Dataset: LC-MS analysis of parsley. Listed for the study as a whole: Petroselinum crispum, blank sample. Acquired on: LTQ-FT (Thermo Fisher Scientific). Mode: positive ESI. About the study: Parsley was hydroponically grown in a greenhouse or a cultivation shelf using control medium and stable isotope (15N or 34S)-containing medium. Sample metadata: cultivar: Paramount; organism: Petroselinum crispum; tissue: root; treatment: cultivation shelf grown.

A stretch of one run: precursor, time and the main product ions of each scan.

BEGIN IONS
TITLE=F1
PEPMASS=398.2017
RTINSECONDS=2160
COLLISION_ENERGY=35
115.0600 14
145.0430 20
165.0441 26
183.1427 112
201.0225 232
208.9727 11
213.0806 11
219.0981 999
229.1180 14
236.1272 27
265.3270 15
282.0610 10
295.2797 28
296.0407 10
299.7779 18
310.3599 16
312.8855 12
318.9770 11
322.1548 16
322.9501 22
333.9021 12
336.0938 22
337.0538 23
339.1090 12
352.2242 39
353.2232 10
354.3420 38
361.3659 16
362.1559 48
363.0476 28
367.3677 18
369.1744 11
370.0841 20
379.1526 53
380.2936 252
388.6543 14
END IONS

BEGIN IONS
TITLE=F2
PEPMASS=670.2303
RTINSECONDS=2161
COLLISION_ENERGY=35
217.1356 147
225.1927 107
261.1512 217
375.2751 103
388.2354 133
419.4813 159
449.5504 309
450.4653 121
452.1357 273
455.2704 172
457.3914 234
461.7639 699
474.1025 192
475.3147 442
482.7666 158
489.4141 267
493.3782 199
494.2365 252
507.0560 353
520.9481 202
536.2618 478
538.0825 466
539.9783 314
541.0657 247
553.8237 106
554.5338 157
571.1190 382
585.2654 262
598.0316 137
626.1414 323
631.9360 292
633.1356 156
642.6359 246
651.8030 851
652.4189 661
653.7336 999
END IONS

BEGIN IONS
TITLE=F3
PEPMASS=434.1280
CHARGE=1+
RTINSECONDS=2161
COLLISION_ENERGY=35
126.9971 20
169.0885 45
211.1839 14
212.8911 25
226.8320 18
231.1272 120
248.9011 158
255.0928 36
259.2176 24
270.9889 39
272.3012 21
277.1954 59
302.1371 14
303.2003 33
304.0915 17
341.2993 19
343.7739 19
345.0541 22
363.1997 210
370.1839 17
370.9973 20
374.7661 16
380.3073 139
380.9661 629
387.2644 24
388.2510 18
389.1892 26
390.1342 18
399.2444 203
402.4113 23
404.2063 26
411.3004 165
412.0117 57
415.3690 115
416.6685 999
425.2644 19
END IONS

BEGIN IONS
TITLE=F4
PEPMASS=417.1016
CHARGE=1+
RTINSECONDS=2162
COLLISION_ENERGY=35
168.9940 52
189.0503 54
203.9573 71
217.2453 85
235.0921 56
241.2160 53
247.1367 49
248.9472 131
251.0694 63
261.3240 46
270.0825 58
275.1531 101
283.2963 64
293.2604 64
297.0890 303
313.1581 64
314.2134 45
329.3006 59
335.1420 82
336.2373 90
339.2927 55
342.8603 92
352.1808 51
357.3122 164
369.1273 59
372.2117 119
373.2461 50
375.9059 104
380.7388 301
385.7812 63
398.3558 659
399.1550 999
400.2190 73
407.0395 99
407.8491 78
408.8063 50
END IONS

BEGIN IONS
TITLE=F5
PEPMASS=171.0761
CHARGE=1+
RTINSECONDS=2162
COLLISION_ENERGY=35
71.0211 22
71.9726 51
84.9347 11
88.9563 401
95.0490 19
96.8802 14
99.0729 24
109.0891 73
111.0797 30
112.9773 18
113.9830 14
125.0045 32
126.1482 35
126.9133 38
129.8761 999
135.1494 32
143.0025 103
148.0011 12
153.0411 313
154.0187 45
156.0483 42
157.1819 19
END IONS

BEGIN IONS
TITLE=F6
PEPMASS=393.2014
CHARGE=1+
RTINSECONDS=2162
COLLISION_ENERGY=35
177.0071 51
217.1306 91
234.1020 999
243.1020 34
375.1395 29
END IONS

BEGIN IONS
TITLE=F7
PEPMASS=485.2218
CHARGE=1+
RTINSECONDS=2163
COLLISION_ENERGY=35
147.0699 93
152.0964 56
170.1343 162
171.1611 45
243.2245 35
266.0888 101
283.2504 43
308.3163 61
309.2020 90
310.3132 40
321.7174 54
322.9629 129
324.2822 78
325.1766 238
340.1190 74
340.9905 94
351.2321 68
358.2043 58
380.4683 60
383.4252 35
386.8167 55
399.2190 40
400.0697 59
401.0987 36
417.3065 37
421.7643 46
422.4395 57
423.0643 92
427.5137 39
430.7004 69
450.2093 135
451.2680 149
468.2995 655
469.2840 999
471.9429 63
477.8867 49
END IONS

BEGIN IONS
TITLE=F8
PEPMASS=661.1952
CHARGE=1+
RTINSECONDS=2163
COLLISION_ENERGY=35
217.0878 57
219.1165 46
237.1706 999
243.1590 62
290.1617 45
297.2826 41
308.2106 44
322.2435 99
323.1984 49
327.2858 47
331.1247 55
345.1868 55
371.1365 79
431.1762 156
443.3314 43
449.2335 103
450.4067 53
467.2837 66
484.2607 48
485.0708 112
492.5920 79
510.4272 54
514.2773 102
527.2910 101
528.9466 53
551.6429 70
566.4171 46
570.4426 59
572.9582 79
585.4485 48
594.1266 50
599.7192 55
625.4281 66
638.4697 86
642.5305 360
643.5120 95
END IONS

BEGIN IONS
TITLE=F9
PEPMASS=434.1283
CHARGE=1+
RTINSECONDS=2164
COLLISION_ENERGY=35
126.9263 41
144.9931 31
167.1476 17
169.0094 104
178.9761 19
184.9476 15
223.1248 14
231.0153 337
232.9665 14
241.2788 28
247.9923 52
249.0529 310
259.1769 39
271.1585 30
272.0421 49
277.1502 102
295.1537 31
302.1660 32
329.1988 28
353.3254 18
363.0664 390
371.2776 31
375.1496 22
380.3333 271
381.0152 999
387.2568 34
388.3170 22
389.3114 105
390.4163 26
398.4185 193
399.1086 321
411.2159 152
412.0397 173
413.8950 15
424.4690 52
425.3299 62
END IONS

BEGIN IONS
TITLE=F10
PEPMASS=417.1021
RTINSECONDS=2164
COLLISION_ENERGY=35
168.9927 260
189.1002 123
217.0846 92
228.0105 97
231.0633 96
249.0786 81
251.1481 266
255.1401 186
272.0289 87
285.2173 130
288.1362 85
288.9461 104
296.0357 87
297.0353 109
300.2386 109
305.3038 133
326.9316 178
329.1238 82
331.0383 141
343.3408 84
352.1898 185
362.0756 115
362.9178 99
370.4151 145
371.2934 140
372.9821 148
375.8828 89
381.2896 373
384.3374 98
385.2475 94
393.9410 99
396.6820 105
398.3463 999
399.3361 921
404.7608 91
407.6721 400
END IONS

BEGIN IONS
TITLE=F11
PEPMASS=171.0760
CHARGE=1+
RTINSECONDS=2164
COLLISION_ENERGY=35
72.0580 94
83.9402 27
89.0385 549
93.1056 20
109.0635 78
111.0513 21
112.9412 41
125.1063 68
126.0688 63
126.9044 32
128.9678 133
129.9832 999
135.0506 74
143.0415 135
152.9944 347
154.1494 67
156.0723 45
END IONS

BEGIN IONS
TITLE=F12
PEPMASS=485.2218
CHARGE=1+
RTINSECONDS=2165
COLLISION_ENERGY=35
146.8833 128
152.0373 148
153.0292 67
170.0607 191
251.2392 40
282.2699 42
284.2377 42
303.9426 49
307.3435 105
309.9608 62
310.8863 64
314.1793 42
320.1616 37
321.2460 79
321.9772 197
322.9166 178
324.1466 103
325.2427 170
338.7391 175
339.9523 182
341.0754 164
349.1926 46
354.9677 83
358.1895 37
366.2292 37
380.9001 66
417.3312 45
423.0934 162
432.2121 127
456.5459 34
462.7314 41
468.3260 999
469.3166 802
470.3857 91
477.2968 44
477.9078 110
END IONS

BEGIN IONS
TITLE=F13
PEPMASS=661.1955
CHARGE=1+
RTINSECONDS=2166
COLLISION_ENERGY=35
205.0213 36
217.0962 29
219.1920 31
237.1344 999
249.0404 25
261.1446 35
273.0360 47
279.0619 70
322.3898 56
323.3832 49
331.0751 59
362.8467 30
376.4201 42
397.8716 55
431.4042 46
449.2991 63
484.9814 139
488.2038 33
499.3207 44
500.3269 25
509.3703 42
528.2767 63
539.4625 26
562.4443 25
579.5388 68
584.2190 25
586.3227 35
595.2715 33
599.5806 28
625.8109 28
630.5753 46
634.3370 34
642.2863 144
643.3652 249
644.3054 41
651.3980 42
END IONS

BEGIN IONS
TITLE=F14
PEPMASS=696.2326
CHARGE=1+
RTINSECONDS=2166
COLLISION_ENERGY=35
236.8335 129
250.9607 61
358.3421 46
363.1797 28
376.2886 37
378.2664 41
395.0523 55
400.4556 43
423.9912 42
467.0308 175
484.9149 96
488.0270 33
514.1956 46
522.1330 31
532.5285 31
534.0942 33
549.1061 27
564.6918 62
567.4183 83
572.2216 31
575.2925 27
577.8956 30
593.7329 53
630.8006 45
631.9670 41
633.7507 44
635.2753 30
650.6891 86
658.0347 38
659.7240 93
660.7195 494
661.3440 999
676.5420 41
677.5221 180
678.3723 119
679.4543 35
END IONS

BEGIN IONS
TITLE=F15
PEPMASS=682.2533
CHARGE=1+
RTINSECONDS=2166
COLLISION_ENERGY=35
245.1800 66
304.8233 66
324.9760 157
340.8555 413
359.1196 158
397.2176 73
432.4886 57
434.2950 71
477.4656 59
486.4778 150
487.2155 108
501.9145 412
502.7481 57
506.0560 59
517.1370 90
519.2079 99
532.4681 60
544.2763 57
548.0035 138
549.6762 97
553.5680 82
559.7584 148
566.7476 165
593.9926 324
605.7905 169
616.5461 99
620.5432 64
625.3393 92
629.8171 80
632.7482 202
635.6198 57
645.9742 148
659.4362 71
663.6142 165
664.5685 999
669.9495 333
END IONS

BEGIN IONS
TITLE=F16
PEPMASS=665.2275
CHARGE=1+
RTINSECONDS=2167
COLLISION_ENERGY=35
234.1813 48
235.1913 129
264.2377 64
282.2318 114
302.9229 62
304.2076 132
349.8022 99
387.1343 79
403.2698 112
420.5114 84
435.0490 51
437.2639 213
445.1829 82
479.4257 61
494.2610 48
502.2053 383
503.2113 999
504.5245 56
517.7073 49
520.7328 57
532.5892 69
536.4598 53
543.4555 132
583.8332 253
588.8058 99
591.3873 274
602.2215 162
605.0236 56
606.1006 92
610.5325 157
613.0858 87
629.5764 80
646.2282 376
647.2182 507
653.5923 123
656.6977 104
END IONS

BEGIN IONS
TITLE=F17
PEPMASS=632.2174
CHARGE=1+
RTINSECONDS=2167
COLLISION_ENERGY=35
207.1607 98
231.2715 194
276.9390 184
286.2241 153
313.0826 999
375.0747 95
398.9974 199
403.1436 129
429.2189 187
430.9564 211
434.9669 87
441.8898 91
451.1956 86
452.7316 647
455.2371 98
456.4180 105
470.1318 147
471.1771 297
480.3020 172
481.2701 120
484.4318 186
485.3579 106
495.3566 379
497.3573 206
498.2356 547
499.4753 231
503.5053 178
524.3524 103
554.6406 129
556.5376 94
565.9908 99
587.4315 114
596.2960 147
613.3880 489
614.3054 803
616.9319 101
END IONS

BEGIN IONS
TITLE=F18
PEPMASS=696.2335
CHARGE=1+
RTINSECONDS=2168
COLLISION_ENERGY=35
237.0859 181
251.1653 25
279.2806 58
329.3321 29
332.0181 23
339.4181 31
393.1750 25
424.4055 50
431.2471 19
433.9899 38
445.3294 45
463.2841 54
467.1325 76
476.5684 43
479.8293 18
485.2255 160
501.1274 31
520.1922 20
531.3208 57
567.0532 18
605.5928 49
606.2477 23
614.8602 84
628.5970 28
643.1248 26
647.4102 19
648.8642 28
650.5599 22
652.3388 24
659.1574 71
660.6622 513
661.2827 999
674.1944 21
677.2267 86
678.3641 118
679.4279 18
END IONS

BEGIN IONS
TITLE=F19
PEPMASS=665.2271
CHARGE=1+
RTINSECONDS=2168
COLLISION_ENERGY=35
279.1624 128
303.2548 63
304.2526 196
308.2504 115
339.3148 66
351.1663 71
370.2556 79
379.1347 93
383.4155 272
407.2020 107
417.4578 133
430.5146 98
442.7600 74
502.2610 569
503.1995 922
509.1204 68
512.5970 124
516.5054 158
524.3165 95
532.4839 170
536.6691 91
539.6220 112
543.3401 70
550.5109 63
552.8645 106
554.0955 82
559.2778 376
564.0266 95
595.2505 138
603.3431 69
611.7896 226
621.4033 82
635.3268 214
638.7639 224
647.1794 999
656.3232 125
END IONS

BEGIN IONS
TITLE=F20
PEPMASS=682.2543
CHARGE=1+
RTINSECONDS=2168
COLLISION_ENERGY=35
212.9820 71
218.0995 44
244.9689 58
264.1037 139
276.2184 76
283.7448 80
308.1710 165
311.2671 94
311.9001 211
324.8356 233
340.7305 815
358.9072 132
373.2983 50
375.3678 50
468.2615 63
475.4263 54
486.7073 132
502.5235 217
519.3425 50
520.3377 58
529.5236 78
530.3077 56
532.3084 96
533.7864 142
548.3361 105
551.9824 113
561.3000 81
568.0927 87
573.1332 76
574.8185 96
606.3519 57
611.4996 42
646.3963 62
655.5536 64
663.8930 999
664.7883 513
END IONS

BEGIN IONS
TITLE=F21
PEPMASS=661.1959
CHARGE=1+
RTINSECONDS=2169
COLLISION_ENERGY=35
218.9363 80
236.9914 528
238.1090 348
278.9246 43
322.7974 274
328.2772 73
333.2612 88
365.1157 67
389.2877 59
396.2149 45
460.1402 93
465.3310 97
468.4045 141
485.3488 199
486.2040 123
500.0145 574
502.1401 44
503.1299 56
512.2515 92
516.3945 57
518.9741 42
530.3828 69
531.3386 66
533.1422 149
548.2669 50
557.2154 83
580.9266 96
582.6170 45
606.5967 93
609.1055 61
614.3594 90
625.4864 87
643.2265 228
644.4766 999
647.2073 67
652.9170 138
END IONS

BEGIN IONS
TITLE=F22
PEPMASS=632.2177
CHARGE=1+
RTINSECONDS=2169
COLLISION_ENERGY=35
231.2698 165
275.9589 99
312.9062 999
316.2532 157
351.2681 125
365.0070 104
399.1391 356
400.0300 105
440.6608 133
449.0864 104
452.1058 120
453.0581 353
455.2910 222
456.3631 191
458.9184 158
467.3696 104
470.3171 132
471.2675 414
480.2240 363
495.3283 263
497.1382 103
498.4453 247
499.2726 136
500.2277 161
502.2057 152
503.2618 352
539.3054 115
549.6211 141
574.0443 96
585.8382 130
595.3765 120
596.3664 254
609.3397 123
613.3576 837
614.2740 725
622.3610 135
END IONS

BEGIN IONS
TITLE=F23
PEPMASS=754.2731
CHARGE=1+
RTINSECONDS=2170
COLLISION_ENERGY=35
231.0848 286
248.8522 144
273.2475 93
309.3106 85
312.3271 79
359.2850 129
374.7092 92
375.4174 257
377.1509 361
381.4710 154
392.9169 643
393.7900 148
395.3781 98
398.2701 182
404.1609 87
410.9719 999
412.7263 141
521.1715 79
522.4901 84
539.1964 146
555.8824 209
567.2433 103
574.2726 78
578.3593 151
583.5213 133
592.6253 143
624.7973 131
625.4636 78
700.3690 316
718.1085 208
718.9103 178
719.5283 387
721.6823 320
730.6882 411
735.4195 354
736.4394 631
END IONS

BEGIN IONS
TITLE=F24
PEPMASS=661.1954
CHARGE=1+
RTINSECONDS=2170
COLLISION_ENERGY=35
225.9427 152
233.2494 92
237.0520 999
238.1567 440
239.2505 114
247.8989 76
252.2248 79
260.7331 69
279.8022 107
285.1916 115
327.1787 240
349.2444 69
368.2172 140
394.4162 85
432.2139 75
484.8006 80
485.4218 114
499.8287 348
504.2854 80
511.3799 128
515.6871 248
529.2451 130
530.4597 144
532.3301 84
553.2406 197
556.3242 154
586.8387 105
587.4682 72
596.2465 122
600.6501 222
625.3452 155
631.2770 189
633.6464 91
643.4377 236
644.3688 221
653.1533 73
END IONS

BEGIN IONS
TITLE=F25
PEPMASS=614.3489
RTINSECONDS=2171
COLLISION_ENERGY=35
287.2210 212
288.3042 248
289.0606 222
289.9883 106
323.2166 61
355.1814 72
368.8331 56
419.4007 76
422.4498 74
436.4664 125
449.5209 293
450.1641 251
451.2319 398
452.2717 999
468.5295 91
470.2701 56
471.4563 53
485.1885 54
493.4330 67
516.2582 61
523.8087 86
524.9544 64
539.3030 81
540.4440 249
549.7460 66
558.4468 103
560.4195 96
566.2949 70
570.1506 179
578.4059 164
584.0363 277
586.4288 56
595.9080 481
596.6084 81
601.5212 77
605.6215 136
END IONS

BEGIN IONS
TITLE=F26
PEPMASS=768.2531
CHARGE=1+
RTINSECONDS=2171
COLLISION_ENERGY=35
231.0476 291
241.0627 71
243.0426 77
248.8578 134
252.9728 215
269.2422 93
322.3354 69
333.0025 100
341.0358 74
357.0640 111
373.0012 85
374.8455 408
391.1685 320
392.4743 416
393.1362 853
395.2866 66
407.7372 102
408.9901 115
410.3693 391
411.0384 999
425.4280 76
429.1760 132
474.2353 80
545.8630 112
554.3262 102
557.4592 78
570.4353 157
571.3663 143
584.2642 96
588.5624 133
636.2570 133
683.3082 135
709.4972 66
732.6177 175
734.4102 80
750.4084 103
END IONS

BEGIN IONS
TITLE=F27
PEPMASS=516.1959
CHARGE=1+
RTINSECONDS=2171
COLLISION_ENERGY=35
231.0014 59
249.0485 42
263.1929 14
275.2613 36
287.1070 22
292.2115 133
293.1985 16
302.7043 24
304.9712 68
310.2593 178
314.2497 12
316.1948 23
329.1295 15
336.2675 17
353.2668 11
354.2850 76
370.9443 11
387.2525 115
388.9761 63
399.3842 22
406.2531 18
407.0422 80
424.7933 136
429.3607 23
433.7867 11
436.3645 17
443.2826 516
454.2341 15
455.2390 107
472.3575 999
480.1461 11
497.4424 20
498.3904 37
END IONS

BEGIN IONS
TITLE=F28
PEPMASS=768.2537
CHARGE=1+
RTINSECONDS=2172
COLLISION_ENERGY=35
230.9852 226
245.2477 24
248.8256 84
267.1564 40
269.2542 37
287.1808 61
293.2291 35
323.0861 39
337.1869 70
349.1451 30
356.9940 147
373.1441 44
374.9970 304
390.4776 36
391.2905 129
392.8298 999
409.1318 80
410.3533 167
411.0277 821
517.2806 26
535.1171 46
553.6470 37
555.4914 29
570.3389 68
571.0510 124
572.5184 47
592.1794 39
633.1392 44
635.6574 109
682.3851 44
716.8773 24
732.5317 65
743.5596 43
749.0628 57
750.1277 48
751.3295 41
END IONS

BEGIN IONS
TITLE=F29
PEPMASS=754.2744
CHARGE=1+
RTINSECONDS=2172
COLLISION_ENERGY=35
227.2119 340
231.0965 714
236.1660 143
248.8760 503
315.2669 141
322.9970 163
333.3356 560
374.8640 438
377.3046 999
393.3265 181
395.2455 458
398.0047 129
410.4240 189
411.1238 737
457.9308 308
465.0423 188
555.9869 153
557.1545 802
559.5541 228
574.8207 421
575.4208 179
578.2220 242
592.0357 185
606.4426 179
607.2288 404
622.4714 157
633.4017 120
661.3116 119
664.4811 253
692.5735 163
708.6973 160
710.5721 195
718.3513 141
719.0093 264
724.4703 127
736.4434 423
END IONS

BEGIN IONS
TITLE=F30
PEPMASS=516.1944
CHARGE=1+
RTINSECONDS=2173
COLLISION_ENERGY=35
212.9658 12
228.9295 14
231.0367 104
248.8720 69
275.2214 44
284.8094 12
287.1627 11
292.2049 174
293.2202 29
303.0941 32
305.0576 87
310.2892 193
320.9119 22
329.3129 21
336.2020 26
337.1226 15
352.1112 12
353.2921 15
354.2404 78
387.2695 133
389.2234 86
399.2629 18
406.9494 178
417.7863 18
424.3041 21
424.9846 194
428.3947 12
429.2785 24
436.1910 21
443.2944 529
455.3464 108
471.1090 12
472.3831 999
497.3945 39
498.4469 73
507.3931 17
END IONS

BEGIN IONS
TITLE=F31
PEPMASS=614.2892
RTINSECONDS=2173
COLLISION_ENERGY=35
246.3077 107
287.1819 74
288.0732 511
289.1347 174
297.8450 101
303.3743 103
355.0643 67
366.7241 79
386.6816 176
413.3284 135
435.4186 110
449.0850 125
450.1177 406
451.1956 999
452.2286 798
467.2944 144
475.3182 95
480.0963 109
491.3407 70
526.8104 115
530.8658 228
539.3764 85
549.3591 153
568.7769 76
569.8364 294
570.7923 247
571.4222 89
572.1304 103
577.1407 103
578.4641 504
579.2830 128
584.1099 87
589.6526 385
590.2595 88
595.3777 330
596.5473 718
END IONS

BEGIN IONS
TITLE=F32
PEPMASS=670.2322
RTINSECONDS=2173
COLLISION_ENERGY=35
244.1171 158
314.2051 166
321.1788 285
335.9319 101
342.3885 115
359.2612 124
374.2599 213
403.4075 250
422.0426 136
425.3218 315
441.1376 92
453.8630 206
456.2489 114
488.2521 245
490.4297 297
492.4154 101
493.2404 206
505.2784 97
506.5510 127
508.8337 348
518.4778 150
538.4578 767
541.1498 129
553.1138 163
555.5916 119
580.2669 193
588.8745 110
596.4244 125
598.2130 153
605.7703 325
606.4647 707
608.5615 158
638.4774 289
651.8929 539
652.7152 999
658.4601 105
END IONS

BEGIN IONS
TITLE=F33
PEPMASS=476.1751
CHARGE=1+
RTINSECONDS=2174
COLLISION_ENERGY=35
147.0582 480
150.0145 79
165.0902 837
171.0371 26
189.0195 346
207.1174 369
240.9603 58
243.1037 99
244.2358 49
258.1708 43
258.9344 114
261.0164 180
279.1405 999
295.1946 170
297.0827 113
306.8875 26
309.2010 310
312.0988 164
313.1069 30
325.6649 46
326.8257 447
328.0496 36
329.2806 116
344.3736 193
346.1532 38
383.0432 42
401.2880 32
402.7757 34
404.4469 20
412.4861 19
413.2925 40
416.2089 39
440.2907 37
457.3872 88
458.3757 205
467.9264 44
END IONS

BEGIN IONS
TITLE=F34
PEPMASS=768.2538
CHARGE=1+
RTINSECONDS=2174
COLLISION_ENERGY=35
231.0263 570
251.1613 94
269.0940 135
295.2089 135
323.7075 312
349.1360 122
357.2237 178
358.2285 220
374.9019 529
375.7151 244
390.9898 145
392.4138 448
393.0391 745
393.8679 292
410.1212 130
410.8168 999
411.9475 887
534.9719 142
553.3279 226
571.5113 361
572.7044 366
573.4198 174
588.1627 106
593.4425 180
594.0955 99
636.2205 122
661.6108 162
695.4088 168
701.4104 124
715.2729 117
722.6973 106
733.5290 265
734.4626 98
739.4538 147
750.8116 105
751.5029 112
END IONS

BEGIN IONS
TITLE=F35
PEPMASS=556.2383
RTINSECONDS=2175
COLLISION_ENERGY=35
177.1317 44
234.1292 241
235.1522 47
291.2066 31
305.2285 999
306.2512 185
322.2537 20
323.2966 24
329.0933 12
341.1240 144
358.7847 24
379.2348 11
481.3812 22
503.2276 22
537.4394 991
538.5145 318
END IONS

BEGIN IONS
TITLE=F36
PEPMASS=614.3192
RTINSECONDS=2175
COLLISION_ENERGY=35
244.2914 130
253.8436 187
287.1977 167
288.1416 232
347.1864 120
366.4052 187
387.2374 123
401.9871 178
434.3879 172
437.2372 515
446.0015 173
449.8397 263
451.0163 999
452.1068 651
468.8945 144
471.3170 111
482.3378 131
483.2586 185
484.8948 183
506.3834 123
522.5195 160
527.1093 268
528.3735 117
530.1266 287
554.4407 227
567.8118 189
569.4141 282
570.5237 354
571.4708 128
578.4537 346
583.4955 157
585.6755 132
595.2243 226
596.3215 874
597.6646 149
606.5405 328
END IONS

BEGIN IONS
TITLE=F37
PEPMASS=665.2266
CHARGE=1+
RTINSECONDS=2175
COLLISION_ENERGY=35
205.1707 52
249.0575 45
283.3054 53
288.1830 36
308.1496 273
309.3207 81
321.2274 46
328.7170 51
340.2985 47
348.0029 50
374.2778 59
379.2998 78
412.9446 50
462.2463 38
473.6531 210
487.2023 44
493.1774 36
503.5248 88
505.4520 70
519.3129 110
520.2127 103
527.4066 146
528.5825 63
533.3631 76
534.3104 80
537.1688 147
543.6913 74
549.5266 65
550.9072 58
568.1138 98
581.3280 91
582.4575 38
584.7934 80
605.1124 51
622.3863 73
648.0151 999
END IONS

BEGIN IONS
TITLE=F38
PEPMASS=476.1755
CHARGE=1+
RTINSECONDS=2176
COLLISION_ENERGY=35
146.9304 526
150.0765 77
164.0503 86
164.9984 823
171.0404 105
172.0530 46
188.9700 213
207.0528 223
224.9411 55
243.0827 91
247.1778 64
258.8757 191
261.0958 141
279.1682 999
295.0135 113
297.0217 140
307.9371 39
308.8439 354
312.2057 135
327.1402 177
329.1090 44
344.1706 122
345.2248 84
346.1600 208
347.2323 144
387.6601 122
401.3367 84
402.7524 50
415.0453 41
432.1205 38
434.1796 43
440.2394 107
441.4594 73
457.3543 193
458.1923 328
458.9221 124
END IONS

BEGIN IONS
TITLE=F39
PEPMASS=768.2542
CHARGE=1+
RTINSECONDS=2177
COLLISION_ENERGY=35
231.1613 444
231.9639 159
253.0759 57
258.0334 52
269.0656 56
305.0539 140
357.0211 58
357.9774 78
374.8892 281
375.8467 136
380.8987 85
390.9281 178
391.9802 234
393.0371 560
393.9316 234
408.6769 132
409.3149 149
410.8633 999
411.8713 448
427.1705 61
475.3574 72
543.1611 54
548.5195 64
571.1210 151
606.2979 87
607.4106 131
636.4047 85
656.0026 71
676.4701 76
692.3201 78
693.4783 67
725.7066 118
732.9328 91
733.8771 67
750.2291 157
751.4130 130
END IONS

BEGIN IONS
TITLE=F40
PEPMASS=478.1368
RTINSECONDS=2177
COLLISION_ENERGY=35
140.8844 23
149.0725 40
150.9985 16
165.1104 20
166.0753 154
167.0531 15
173.0615 16
184.1013 68
207.1575 11
212.0245 999
217.2710 14
230.0946 379
236.1987 29
254.1638 48
272.0025 12
280.2393 14
284.1877 19
285.2115 12
303.2263 15
316.2144 159
320.1961 25
327.9163 12
347.9008 10
349.2372 20
356.1536 18
357.0074 11
374.2720 50
389.3486 29
392.2010 249
398.2359 33
416.2705 78
433.6855 11
434.3309 207
442.2064 60
455.1747 10
460.2556 221
END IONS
